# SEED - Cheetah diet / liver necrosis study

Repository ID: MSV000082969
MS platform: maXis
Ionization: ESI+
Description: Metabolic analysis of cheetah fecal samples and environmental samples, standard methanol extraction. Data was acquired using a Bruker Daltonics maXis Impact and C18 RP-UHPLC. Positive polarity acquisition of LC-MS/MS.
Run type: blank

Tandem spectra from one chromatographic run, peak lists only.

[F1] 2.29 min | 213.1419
mz,intensity
90.9027,21
95.0055,8
100.0216,6
111.0373,48
113.0153,32
127.0320,12
129.0474,100
130.0480,17
131.0260,10
131.0429,7
131.9276,6
145.0413,37
147.0220,7
179.1000,8
195.1029,5
195.1304,19

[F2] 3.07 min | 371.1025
mz,intensity
73.0456,28
91.0577,14
149.0441,12
150.0452,5
151.0278,7
152.0236,5
167.0561,14
225.0430,8
226.0511,5
227.0293,5
250.9682,12
265.0185,8
266.9987,72
267.9983,12
268.9799,35
269.9816,7
270.9772,6
278.9745,4
281.0529,15
282.0566,7
283.0407,14
284.0351,6
285.0097,100
286.0090,36
287.0048,15
299.0616,36
300.0626,15
301.0598,6
303.0231,9
313.2930,6
324.3240,16
325.3222,8
355.0691,11
368.4226,20
369.2973,6
369.4310,9

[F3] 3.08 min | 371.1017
mz,intensity
73.0458,57
91.0564,10
101.0620,6
149.0433,8
168.0593,7
250.9688,8
265.0203,8
266.9977,68
268.0009,17
268.9828,35
269.9776,9
281.0492,29
282.0513,8
283.0346,10
283.2625,8
284.0327,7
285.0096,100
286.0137,21
287.0058,15
299.0623,37
300.0664,9
301.0472,6
303.0209,6
304.0238,6
324.3263,20
355.0728,9
357.0642,5
368.4260,21
369.2957,10
369.4193,7

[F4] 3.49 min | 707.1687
mz,intensity
73.0452,2
166.1241,6
184.1397,3
223.0627,3
224.0638,2
225.0441,3
270.3171,8
283.0492,2
285.0079,3
287.0078,4
299.0550,3
300.0634,3
342.0201,3
343.0204,3
355.0713,5
356.0719,9
357.0684,13
358.0677,2
360.0377,4
361.0272,9
371.1620,5
373.1013,5
431.0922,6
435.4348,3
436.4082,3
707.1683,100

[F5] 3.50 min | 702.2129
mz,intensity
73.0460,16
149.0460,8
167.0541,14
207.0334,6
223.0637,60
224.0662,14
225.0455,29
226.0449,10
239.0952,7
266.9974,14
270.3159,8
281.0506,17
282.0568,5
285.0088,38
286.0085,10
287.0067,14
299.0629,49
300.0633,13
301.0604,6
341.0189,22
342.0210,15
355.0695,100
356.0721,34
357.0682,26
358.0717,6
359.0300,56
360.0264,14
361.0319,7
371.1032,22
372.1007,14
373.0912,9
429.0857,28
430.0887,6
431.0913,8
445.1190,7
446.1191,5

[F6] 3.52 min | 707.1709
mz,intensity
138.1270,6
184.1311,5
223.0665,7
270.3139,20
271.3185,8
285.0117,6
355.0710,6
356.0732,8
357.0678,12
358.0716,7
359.0243,6
436.4170,8
707.1688,100

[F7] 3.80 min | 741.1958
mz,intensity
73.0461,10
147.0658,22
148.0676,6
149.0437,36
167.0558,36
168.0566,6
207.0312,8
221.0830,23
225.0425,25
226.0445,5
239.0956,34
240.0965,5
281.0503,50
282.0577,11
285.0092,9
299.0623,100
300.0624,23
301.0587,19
326.9671,13
341.0165,27
342.0188,11
343.0081,9
344.9782,13
345.9790,5
355.0704,27
356.0695,12
357.0671,10
359.0281,70
360.0260,16
361.0285,12
415.0355,29
416.0347,21
417.0365,12
429.0911,12
430.0903,9
503.1054,9

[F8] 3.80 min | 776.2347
mz,intensity
73.0455,6
149.0423,9
167.0560,6
223.0644,29
224.0643,10
225.0437,14
239.0937,5
267.0000,10
267.9995,4
281.0483,18
283.0473,4
285.0101,27
287.0050,9
297.0817,10
299.0617,37
300.0601,14
301.0586,7
341.0202,11
342.0172,5
355.0688,100
356.0696,39
357.0668,23
359.0311,30
360.0297,13
361.0243,8
371.1010,29
372.1034,13
373.0980,14
417.0307,5
429.0898,32
430.0867,10
431.0922,7
445.1169,10
446.1248,4

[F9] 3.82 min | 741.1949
mz,intensity
73.0461,8
91.0565,5
147.0653,10
149.0446,38
150.0473,6
167.0553,30
207.0299,13
221.0856,16
222.0837,5
225.0423,35
239.0956,27
241.0938,5
281.0498,42
282.0515,14
283.0530,6
285.0132,9
299.0617,100
300.0608,27
301.0585,24
302.0597,5
326.9660,11
341.0173,19
342.0202,7
343.0120,8
344.9783,10
345.9820,7
355.0708,20
356.0682,7
359.0281,44
360.0332,16
361.0285,11
415.0374,29
416.0333,14
417.0275,7
429.0867,11
503.1130,9

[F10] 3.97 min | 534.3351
mz,intensity
251.0462,21
281.2961,6
282.2793,46
283.2829,7
299.3073,11
307.1090,41
308.1140,8
363.1723,100
364.1754,24
419.2352,26
420.2368,6
475.2890,5
497.2803,16

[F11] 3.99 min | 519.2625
mz,intensity
251.0473,14
281.0479,4
307.1112,14
363.1721,27
364.1759,9
365.1816,4
419.2346,6
517.3755,12
519.2632,100

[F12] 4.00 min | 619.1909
mz,intensity
125.9904,4
269.9378,6
287.9466,5
289.9445,8
290.9280,5
311.9497,5
331.9545,12
333.9497,4
351.9605,9
353.9549,5
373.9671,5
393.9715,28
395.9676,4
413.9791,13
415.9751,15
455.9891,21
457.9830,7
475.9942,26
477.9899,41
540.0065,100
541.0111,8
558.0173,33

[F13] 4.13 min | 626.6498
mz,intensity
190.8985,6
223.0653,4
290.9266,5
355.0679,5
394.9667,6
416.9786,5
456.9941,5
477.0003,6
477.9874,7
478.9957,5
540.0070,7
541.0059,18
542.0140,9
622.0258,5
623.0309,100
624.0339,69
625.0276,7

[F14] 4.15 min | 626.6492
mz,intensity
190.9014,6
331.9511,4
333.9462,4
393.9775,4
394.9710,5
415.9706,7
455.9911,6
477.0079,6
478.9902,5
540.0172,6
541.0092,12
542.0068,9
559.0289,8
623.0313,100
624.0303,66
625.0365,9

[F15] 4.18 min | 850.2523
mz,intensity
73.0468,5
149.0482,5
167.0560,5
223.0657,21
239.0948,8
267.0001,5
281.0528,13
285.0041,10
297.0818,5
299.0597,24
300.0590,10
301.0632,5
341.0226,18
355.0692,100
356.0713,34
357.0712,13
359.0301,34
361.0313,8
371.1018,29
372.1028,19
373.0912,11
374.1055,5
415.0376,7
429.0908,27
430.0872,18
431.0884,7
445.1172,10
503.1078,6

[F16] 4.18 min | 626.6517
mz,intensity
289.9439,7
394.9799,4
414.9713,5
456.9898,5
476.9922,5
477.9909,5
478.9963,10
540.0048,5
541.0084,15
542.0170,6
622.0312,6
622.9781,8
623.0339,100
624.0345,83
625.0438,8

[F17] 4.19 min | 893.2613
mz,intensity
149.0446,8
167.0532,12
221.0841,9
223.0675,16
224.0674,7
225.0416,5
239.1004,8
240.0929,6
281.0488,15
285.0054,7
299.0604,20
300.0634,12
301.0549,6
341.0168,9
342.0179,8
355.0708,100
356.0714,36
357.0699,12
359.0310,21
360.0293,17
361.0274,8
371.1034,24
372.0987,5
373.0992,10
415.0361,12
416.0336,6
417.0372,5
429.0903,31
430.0808,5
431.0813,7
445.1281,10
447.1245,4
503.1080,10

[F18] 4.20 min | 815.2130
mz,intensity
73.0461,9
91.0563,9
147.0654,12
149.0444,20
167.0573,20
221.0851,25
223.0799,5
225.0432,19
226.0410,10
239.0953,32
240.0961,8
267.0009,12
281.0523,23
283.0521,7
285.0107,29
286.0104,8
287.0103,8
299.0631,71
300.0644,16
301.0612,9
326.9690,5
341.0199,11
342.0264,6
344.9742,7
355.0702,100
356.0693,49
357.0672,22
359.0291,25
361.0311,8
400.9850,6
415.0355,19
416.0468,10
417.0466,5
429.0905,6
431.0881,6
504.1038,7

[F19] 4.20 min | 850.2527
mz,intensity
149.0462,7
167.0557,4
221.0864,4
223.0645,24
224.0639,5
266.9992,4
281.0529,12
282.0538,6
285.0100,17
297.0833,11
299.0608,30
300.0655,11
341.0195,11
355.0703,100
356.0699,25
357.0666,24
359.0289,28
360.0325,9
361.0292,5
371.1007,31
372.1003,13
373.0940,9
415.0375,4
429.0893,22
430.0939,6
445.1229,12

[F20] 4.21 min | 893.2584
mz,intensity
91.0571,6
147.0643,7
167.0539,7
190.8998,6
221.0826,11
223.0644,14
224.0634,4
225.0446,6
239.0980,13
281.0525,11
282.0509,4
285.0089,16
299.0621,23
300.0665,9
341.0182,12
342.0117,4
355.0706,100
356.0727,32
357.0684,13
358.0673,4
359.0305,29
360.0347,13
361.0317,10
371.0993,24
372.1115,9
373.0977,8
429.0940,10
430.0906,7
431.0825,6
445.1193,5
503.0980,4

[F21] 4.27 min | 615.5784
mz,intensity
372.0999,3
615.5788,100

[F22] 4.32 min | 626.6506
mz,intensity
331.9547,5
393.9747,5
394.9774,5
413.9717,5
456.9875,5
478.9946,7
541.0023,16
542.0082,8
559.0228,8
622.0280,8
623.0309,100
623.3876,5
624.0349,75
625.0357,9

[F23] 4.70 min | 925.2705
mz,intensity
149.0436,4
221.0842,8
223.0645,9
281.0540,15
283.0395,5
285.0127,17
297.0797,14
299.0616,34
341.0151,12
342.0151,6
343.0158,5
355.0698,100
356.0690,57
357.0663,19
358.0734,11
359.0312,37
360.0313,9
361.0193,8
371.1005,51
372.0999,24
373.0911,6
429.0882,37
430.0858,17
431.0874,20
445.1224,14
446.1201,8
447.1102,5
921.9233,4
922.0090,31
923.0275,12

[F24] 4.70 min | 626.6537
mz,intensity
190.9031,5
355.0703,6
394.9733,5
456.0043,4
475.9897,5
477.0044,5
477.9942,5
541.0071,19
542.0087,12
622.0394,7
623.0358,100
624.0364,83
625.0383,15

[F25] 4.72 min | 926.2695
mz,intensity
167.0515,5
223.0641,17
239.0937,7
281.0510,15
282.0507,6
285.0114,16
286.0099,6
298.0845,5
299.0641,20
300.0627,7
341.0258,9
342.0190,5
355.0703,100
356.0729,33
357.0700,16
358.0728,12
359.0287,29
360.0282,7
361.0300,9
362.0309,5
371.0999,45
372.1052,15
373.0922,9
415.0352,11
429.0868,27
430.0897,11
431.0898,11
445.1227,18
447.1169,7
505.1094,5
923.0124,12

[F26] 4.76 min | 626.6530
mz,intensity
190.9016,12
208.9090,5
290.9427,4
292.9338,4
415.9724,4
477.9786,4
478.9957,5
540.0078,7
541.0132,24
542.0121,12
559.0302,8
622.0370,6
623.0312,100
624.0350,72
625.0289,7

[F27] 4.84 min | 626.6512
mz,intensity
190.9030,10
274.9312,5
355.0767,5
413.9731,4
478.9911,8
540.0157,4
541.0120,21
542.0089,5
559.0228,7
622.0355,6
623.0331,100
624.0347,75
624.5278,5
625.0345,9

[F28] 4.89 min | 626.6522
mz,intensity
190.9036,5
191.8995,5
393.9693,4
413.9858,5
456.9968,4
475.9937,5
477.0005,6
477.9908,5
478.9873,10
539.9980,5
541.0124,26
542.0131,11
559.0154,8
560.0237,6
622.0368,6
623.0320,100
624.0372,80
625.0394,10

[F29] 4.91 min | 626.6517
mz,intensity
190.9032,8
394.9755,5
478.9991,10
540.0139,4
541.0110,19
542.0078,6
559.0142,8
560.0278,6
604.0234,5
622.0302,7
623.0339,100
624.0345,69
625.0278,6

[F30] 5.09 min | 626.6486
mz,intensity
190.9006,15
291.9434,6
357.0641,6
415.9886,5
456.9891,6
541.0119,18
542.0170,5
622.0328,8
623.0330,100
623.3692,5
623.5370,6
624.0332,67
625.0378,10
